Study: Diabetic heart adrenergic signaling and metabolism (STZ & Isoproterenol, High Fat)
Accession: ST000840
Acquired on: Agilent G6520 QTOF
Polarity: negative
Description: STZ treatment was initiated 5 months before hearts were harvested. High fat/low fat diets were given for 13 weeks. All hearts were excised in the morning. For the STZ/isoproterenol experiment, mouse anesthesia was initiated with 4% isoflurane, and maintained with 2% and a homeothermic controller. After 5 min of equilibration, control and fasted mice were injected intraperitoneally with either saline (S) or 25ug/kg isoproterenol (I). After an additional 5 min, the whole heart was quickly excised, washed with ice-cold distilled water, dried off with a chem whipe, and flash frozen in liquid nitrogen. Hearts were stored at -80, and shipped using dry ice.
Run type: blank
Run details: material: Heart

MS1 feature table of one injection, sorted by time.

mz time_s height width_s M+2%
139.032 212 1.6e3 7 -
453.365 212 1.5e3 9 -
259.231 213 2.7e3 11 -
351.310 213 2.6e3 12 -
377.325 213 2.4e3 7 -
527.411 213 2.0e3 14 -
171.094 213 1.4e3 8 -
339.287 214 1.8e3 10 -
124.008 214 1.4e3 10 -
363.309 215 3.2e3 13 -
687.386 215 2.2e3 10 -
363.234 216 6.0e3 11 45
339.194 216 4.5e3 18 -
848.471 216 4.0e3 183 -
365.224 216 2.8e3 12 -
385.317 216 2.3e3 13 -
325.265 216 2.2e3 11 -
298.264 216 2.0e3 6 -
291.219 217 2.8e3 11 -
493.306 217 1.5e3 19 -
463.309 218 4.2e3 9 -
317.211 218 2.6e3 12 -
587.478 218 2.3e3 10 -
337.182 218 2.3e3 6 -
225.212 218 2.1e3 10 -
443.293 218 1.5e3 16 -
379.231 219 3.7e3 13 -
338.300 219 1.8e3 7 -
244.956 220 2.7e3 10 -
341.199 220 2.7e3 8 -
105.028 220 2.6e3 8 -
317.206 220 2.6e3 8 -
323.247 220 2.3e3 8 -
776.544 220 2.3e3 15 -
180.050 220 2.3e3 66 -
361.221 221 3.8e3 10 -
581.434 221 3.2e3 8 -
106.036 221 2.6e3 10 -
315.195 221 2.4e3 10 -
432.295 221 1.6e3 11 -
